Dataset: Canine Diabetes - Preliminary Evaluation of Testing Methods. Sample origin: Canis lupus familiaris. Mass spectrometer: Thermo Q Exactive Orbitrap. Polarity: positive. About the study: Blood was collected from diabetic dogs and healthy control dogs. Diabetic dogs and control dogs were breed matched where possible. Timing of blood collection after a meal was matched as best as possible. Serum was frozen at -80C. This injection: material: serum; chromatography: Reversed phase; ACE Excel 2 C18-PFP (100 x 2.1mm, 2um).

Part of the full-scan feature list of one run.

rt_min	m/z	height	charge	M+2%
0.06	149.082	8.1e5	-	-
0.06	129.040	1.1e6	-	-
0.06	126.077	5.2e5	-	-
0.06	154.083	4.2e5	-	-
0.06	127.061	3.8e5	-	-
0.06	152.068	3.8e5	-	-
0.06	153.052	3.2e5	-	-
0.06	156.051	3.0e5	-	-
0.06	140.057	2.9e5	-	-
0.06	155.974	2.9e5	-	-
0.06	143.067	2.8e5	-	-
0.06	169.094	2.3e5	-	-
0.06	137.056	2.1e5	-	-
0.06	152.056	2.0e5	-	-
0.06	151.072	1.7e5	-	-
0.06	166.083	1.7e5	-	-
0.06	169.083	1.7e5	-	-
0.06	115.061	1.7e5	-	-
0.06	97.051	1.6e5	-	-
0.06	247.166	1.0e6	-	-
0.06	782.568	9.8e5	1	-
0.06	369.350	8.6e5	1	-
0.06	806.567	8.3e5	1	-
0.06	418.747	8.2e5	2	-
0.06	197.000	8.2e5	-	-
0.06	784.583	6.2e5	1	-
0.06	120.015	5.9e5	-	-
0.06	242.283	5.2e5	-	-
0.06	808.582	4.9e5	-	-
0.06	804.552	4.6e5	1	-
0.06	121.051	4.3e5	-	-
0.06	86.096	4.2e5	-	-
0.06	92.503	3.8e5	-	-
0.06	163.990	3.6e5	-	-
0.06	165.113	3.6e5	-	-
0.06	166.097	3.5e5	-	-
0.06	91.005	2.5e5	-	-
0.06	84.056	1.8e5	-	-
0.06	758.568	1.2e6	1	-
0.06	406.747	9.4e5	-	-
0.06	282.910	8.6e5	1	19
0.06	105.042	8.4e5	-	-
0.06	419.754	6.6e5	-	-
0.06	103.086	6.6e5	-	-
0.06	430.747	6.5e5	2	-
0.06	87.092	4.1e5	-	-
0.06	87.055	4.1e5	-	-
0.06	140.082	4.0e5	-	-
0.06	97.076	3.8e5	-	-
0.06	125.082	3.4e5	-	-
0.06	125.071	3.0e5	-	-
0.06	133.032	2.9e5	-	-
0.06	108.518	2.9e5	-	-
0.06	115.086	2.7e5	-	-
0.06	430.243	2.3e5	-	-
0.06	165.983	2.3e5	-	-
0.06	119.517	2.0e5	-	-
0.06	171.149	1.8e5	-	-
0.06	241.883	1.8e5	-	-
0.07	139.988	1.2e6	-	-
0.07	226.011	1.1e6	-	-
0.07	130.533	1.1e6	-	-
0.07	132.035	8.5e5	-	-
0.07	100.011	7.2e5	-	-
0.07	153.993	6.2e5	-	-
0.07	100.014	5.9e5	-	-
0.07	123.049	5.7e5	-	-
0.07	77.500	5.6e5	-	-
0.07	133.530	5.2e5	-	-
0.07	113.518	5.0e5	-	-
0.07	140.995	4.9e5	-	-
0.07	101.509	4.8e5	-	-
0.07	78.999	4.2e5	-	-
0.07	228.007	4.0e5	-	-
0.07	205.017	3.9e5	-	-
0.07	254.915	3.7e5	-	-
0.07	119.522	3.6e5	-	-
0.07	185.982	3.5e5	-	-
0.07	122.964	3.2e5	-	-
0.07	70.991	2.9e5	-	-
0.07	118.028	2.8e5	-	-
0.07	92.006	2.6e5	-	-
0.07	145.954	2.4e5	-	-
0.07	223.014	1.9e5	-	-
0.07	125.107	1.6e5	-	-
0.07	108.015	1.6e5	-	-
0.07	119.025	1.3e6	-	-
0.07	94.045	1.2e6	-	-
0.07	162.998	1.2e6	-	-
0.07	287.888	9.3e5	-	-
0.07	148.474	8.2e5	-	-
0.07	139.963	8.2e5	-	-
0.07	200.995	6.4e5	-	-
0.07	105.520	6.2e5	-	-
0.07	107.517	5.4e5	-	-
0.07	137.987	4.9e5	-	-
0.07	87.004	4.7e5	-	-
0.07	152.994	4.7e5	-	-
0.07	196.016	4.4e5	-	-
0.07	300.919	4.3e5	-	-
0.07	223.988	3.6e5	-	-
0.07	234.956	3.4e5	-	-
0.07	139.018	3.3e5	-	-
0.07	201.991	3.3e5	-	-
0.07	77.001	3.2e5	-	-
0.07	138.495	3.0e5	-	-
0.07	96.514	3.0e5	-	-
0.07	271.916	2.9e5	-	-
0.07	131.974	2.5e5	-	-
0.07	116.107	2.3e5	-	-
0.07	163.491	2.2e5	-	-
0.07	286.891	2.2e5	-	-
0.07	96.961	2.2e5	-	-
0.07	162.001	1.8e5	-	-
0.07	78.500	1.8e5	-	-
0.07	106.029	1.6e5	-	-
0.07	130.522	9.4e5	-	-
0.07	116.524	6.5e5	-	-
0.07	195.993	6.4e5	-	-
0.07	167.998	4.7e5	-	-
0.07	119.013	3.6e5	-	-
0.07	149.988	3.3e5	-	-
0.07	152.477	1.8e5	-	-
0.08	130.966	1.2e6	-	-
0.08	126.972	2.7e5	-	-
0.08	90.055	3.4e5	-	-
0.08	156.966	1.9e5	-	-
0.10	172.977	2.3e5	-	-
0.11	80.049	1.8e5	-	-
0.12	104.107	1.2e6	-	-
0.13	97.040	1.6e5	-	-
0.14	141.127	3.6e5	-	-
0.14	95.085	3.5e5	-	-
0.14	102.063	2.8e5	-	-
0.14	108.044	2.2e5	-	-
0.14	121.065	1.6e5	-	-
0.15	85.065	7.5e5	1	-
0.15	99.080	6.7e5	-	-
0.15	71.049	2.1e5	-	-
0.15	83.049	2.7e5	-	-
0.15	83.085	2.5e5	-	-
0.15	144.110	1.7e5	-	-
0.15	109.065	1.7e5	-	-
0.15	113.096	8.5e5	1	-
0.16	185.023	7.1e5	-	-
0.16	163.045	1.8e5	-	-
0.16	127.112	7.6e5	-	-
0.16	157.122	1.1e6	-	-
0.16	111.080	1.1e6	1	-
0.16	109.101	5.6e5	-	-
0.16	112.039	2.3e5	-	-
0.16	103.075	1.6e5	-	-
0.17	113.060	1.3e6	1	6
0.17	125.096	1.1e6	-	-
0.17	85.028	5.4e5	-	-
0.17	176.972	4.3e5	-	-
0.17	86.060	3.5e5	-	-
0.17	130.094	2.5e5	-	-
0.17	84.044	2.1e5	-	-
0.17	104.034	1.7e5	-	-
0.17	117.091	1.7e5	-	-
0.17	98.060	1.6e5	-	-
0.17	99.044	7.6e5	-	-
0.17	128.070	3.8e5	-	-
0.17	81.070	3.5e5	-	-
0.18	200.995	7.5e5	-	-
0.18	97.065	4.9e5	1	-
0.18	102.055	4.2e5	-	-
0.18	186.956	3.2e5	-	-
0.18	115.050	2.0e5	-	-
0.18	112.076	1.9e5	-	-
0.18	126.055	1.7e5	-	-
0.18	94.005	4.3e5	-	-
0.18	155.143	2.1e5	-	-
0.18	114.091	1.9e5	-	-
0.19	131.070	3.5e5	-	-
0.19	89.060	1.7e5	-	-
0.19	88.076	7.1e5	-	-
0.19	122.060	1.7e5	-	-
0.20	117.054	5.5e5	-	-
0.20	111.044	3.7e5	-	-
0.20	123.117	3.2e5	-	-
0.20	127.075	1.1e6	-	-
0.20	139.112	6.0e5	1	-
0.20	102.091	5.3e5	-	-
0.20	153.127	3.0e5	-	-
0.20	171.101	2.6e5	-	-
0.20	114.055	6.3e5	-	-
0.20	125.060	4.4e5	-	-
0.20	88.039	3.3e5	-	-
0.21	141.091	8.1e5	1	-
0.21	155.106	4.6e5	1	-
0.21	185.153	3.3e5	-	-
0.21	149.036	1.8e5	-	-
0.21	199.169	2.0e5	-	-
0.21	171.138	6.3e5	-	-
0.21	100.076	2.4e5	-	-
0.22	157.086	4.4e5	-	-
0.22	100.039	3.4e5	-	-
0.22	169.122	2.4e5	-	-
0.23	108.536	6.2e5	-	-
0.23	143.070	5.1e5	-	-
0.23	203.033	2.3e5	-	-
0.23	130.050	1.8e5	-	-
0.23	107.049	1.8e5	-	-
0.24	115.039	3.8e5	-	-
0.24	145.086	1.7e5	-	-
0.24	153.091	2.8e5	-	-
0.24	155.070	1.6e5	-	-
0.25	139.075	4.5e5	-	-
0.25	116.070	4.2e5	-	-
0.25	185.117	1.6e5	-	-
0.26	103.039	2.9e5	-	-
0.26	123.080	1.8e5	-	-
0.26	141.054	1.6e5	-	-
0.26	161.969	2.1e5	-	-
0.26	129.055	5.3e5	-	-
0.26	127.039	2.0e5	-	-
0.26	120.077	1.7e5	-	-
0.35	177.979	3.6e5	-	-
0.37	116.052	1.9e5	-	-
0.37	123.044	2.0e5	-	-
0.39	89.035	2.3e5	-	-
0.41	135.945	2.2e5	-	-
0.46	122.019	4.7e5	-	-
0.46	150.014	4.7e5	-	-
0.50	139.982	7.4e5	-	-
0.55	113.023	1.9e5	-	-
0.56	118.942	8.9e5	-	-
0.56	136.953	6.8e5	-	-
0.57	157.974	2.9e5	-	-
0.57	139.963	4.3e5	-	-
0.59	125.002	3.2e5	-	-
0.59	143.039	3.1e5	-	-
0.59	148.018	6.2e5	1	-
0.59	106.992	3.3e5	-	-
0.59	176.013	2.8e5	-	-
0.59	102.013	2.2e5	-	-
0.59	138.034	1.7e5	-	-
0.60	130.008	9.1e5	-	-
0.60	134.987	3.7e5	-	-
0.60	94.045	3.2e5	-	-
0.60	152.997	2.4e5	-	-
0.60	116.966	2.3e5	-	-
0.60	97.008	2.2e5	-	-
0.60	120.023	1.2e6	1	-
0.60	132.998	3.7e5	1	13
0.60	83.536	3.1e5	-	-
0.60	102.535	2.8e5	-	-
0.60	144.992	2.4e5	-	-
0.60	91.542	2.2e5	-	-
0.60	100.024	1.8e5	-	-
0.60	149.952	6.5e5	-	-
0.60	156.014	2.9e5	1	21
0.60	83.037	2.5e5	-	-
0.60	153.948	2.4e5	-	-
0.60	100.029	2.2e5	-	-
0.61	162.007	1.1e6	-	-
0.61	146.030	9.3e5	-	-
0.61	97.028	6.2e5	-	-
0.61	169.045	4.4e5	1	14
0.61	151.949	3.5e5	-	-
0.61	97.991	3.0e5	-	-
0.61	190.979	2.9e5	-	-
0.61	91.024	2.6e5	-	-
0.61	129.979	2.1e5	-	-
0.61	97.534	2.0e5	-	-
0.61	169.960	2.0e5	-	-
0.61	192.976	1.8e5	-	-
0.61	123.014	1.8e5	-	-
0.61	105.003	1.2e6	1	14
0.61	120.981	1.1e6	-	-
0.61	148.976	1.0e6	-	-
0.61	100.033	7.4e5	-	-
0.61	92.522	5.5e5	-	-
0.61	86.993	5.0e5	1	16
0.61	167.963	3.4e5	-	-
0.61	79.519	2.8e5	-	-
0.61	101.528	2.6e5	-	-
0.61	88.525	2.3e5	-	-
0.61	89.107	2.3e5	-	-
0.61	118.984	2.1e5	-	-
0.61	190.002	1.9e5	-	-
0.62	133.097	7.7e5	-	-
0.62	232.928	2.2e5	-	-
0.62	214.917	1.9e5	-	-
0.62	130.086	5.4e5	-	-
0.62	282.904	2.1e5	-	-
0.62	201.992	1.7e5	-	-
0.62	350.891	1.7e5	-	-
0.63	170.957	8.5e5	-	-
0.63	193.973	3.0e5	-	-
0.63	236.906	1.8e5	-	-
0.63	142.948	1.7e5	-	-
0.63	356.908	1.0e6	1	-
0.63	424.895	7.0e5	1	-
0.63	204.957	4.4e5	1	17
0.63	196.961	3.8e5	-	-
0.63	272.944	3.5e5	1	14
0.63	156.042	3.4e5	-	-
0.63	134.966	2.4e5	-	-
0.63	304.894	2.3e5	-	-
0.63	168.966	2.0e5	-	-
0.63	340.931	1.7e5	-	-
0.63	492.883	4.1e5	-	-
0.63	156.948	3.5e5	-	-
0.63	560.871	2.7e5	-	-
0.63	696.845	2.2e5	-	-
0.63	628.858	2.1e5	-	-
0.64	165.052	3.3e5	-	-
0.64	764.832	1.8e5	-	-
0.64	118.971	1.7e5	-	-
0.64	631.866	1.6e5	-	-
0.64	167.067	4.3e5	-	-
0.64	193.083	2.2e5	-	-
0.65	151.073	6.3e5	-	-
0.65	179.068	3.3e5	-	-
0.65	193.120	3.0e5	-	-
0.65	83.030	2.2e5	-	-
0.65	224.935	1.9e5	-	-
0.65	165.088	5.8e5	1	-
0.65	608.869	3.0e5	-	-
0.65	737.357	2.7e5	2	-
0.65	839.339	2.2e5	-	-
0.65	736.856	1.1e6	1	-
0.65	872.831	6.3e5	1	-
0.65	940.818	5.5e5	1	-
0.65	139.036	4.9e5	-	-
0.65	137.057	4.8e5	-	-
0.65	669.370	3.8e5	2	-
0.65	642.861	3.2e5	1	-
0.65	771.351	3.0e5	-	-
0.65	567.389	2.0e5	-	-
0.66	804.843	9.7e5	1	-
0.66	710.849	4.1e5	1	-
0.66	703.365	4.1e5	-	-
0.66	676.856	3.9e5	-	-
0.66	744.843	3.4e5	-	-
0.66	635.376	3.3e5	-	-
0.66	181.083	3.3e5	-	-
0.66	778.837	3.0e5	-	-
0.66	873.331	3.0e5	2	-
0.66	132.987	2.9e5	-	-
0.66	601.382	2.8e5	2	-
0.66	805.346	2.5e5	2	-
0.66	812.830	2.4e5	1	-
0.66	786.823	2.1e5	-	-
0.66	532.893	2.0e5	-	-
0.66	258.899	2.0e5	-	-
0.66	195.099	1.9e5	-	-
0.66	574.874	1.8e5	-	-
0.66	907.325	1.7e5	2	-
0.66	854.812	1.7e5	-	-
0.66	880.818	1.6e5	-	-
0.66	446.886	1.2e6	1	-
0.66	153.052	6.4e5	-	-
0.66	514.874	6.2e5	-	-
0.66	160.968	5.8e5	-	-
0.66	179.104	4.4e5	-	-
0.66	582.861	4.4e5	-	-
0.66	123.041	4.0e5	-	-
0.66	124.037	3.7e5	-	-
0.66	650.848	2.9e5	-	-
0.66	718.836	2.9e5	-	-
0.66	110.021	2.7e5	-	-
0.66	163.072	1.7e5	-	-
0.66	108.949	1.6e5	-	-
0.66	828.807	9.3e5	-	-
0.66	896.796	6.9e5	-	-
0.66	663.854	6.6e5	-	-
0.66	629.860	6.5e5	-	-
0.66	697.847	6.1e5	-	-
0.66	595.867	5.4e5	-	-
0.66	731.842	4.5e5	-	-
0.66	561.873	4.0e5	-	-
0.66	105.042	3.8e5	-	-
0.66	830.805	3.3e5	-	-
0.66	207.135	2.1e5	-	-
0.66	121.037	1.9e5	-	-
0.66	96.042	1.9e5	-	-
0.66	167.104	1.9e5	-	-
0.66	132.003	1.8e5	-	-
0.67	760.820	1.2e6	-	-
0.67	626.843	6.0e5	-	-
0.67	694.830	5.7e5	-	-
0.67	752.788	5.4e5	-	-
0.67	436.857	4.1e5	-	-
0.67	504.845	2.0e5	-	-
0.67	614.816	1.3e6	-	-
0.67	548.827	1.0e6	-	-
0.67	682.805	9.3e5	-	-
0.67	616.814	8.7e5	-	-
0.67	684.801	7.8e5	-	-
0.67	674.772	7.6e5	-	-
0.67	672.776	6.3e5	-	-
0.67	368.870	6.1e5	-	-
0.67	740.764	4.6e5	-	-
0.67	302.880	2.5e5	-	-
0.67	370.868	2.1e5	-	-
0.67	494.815	2.1e5	-	-
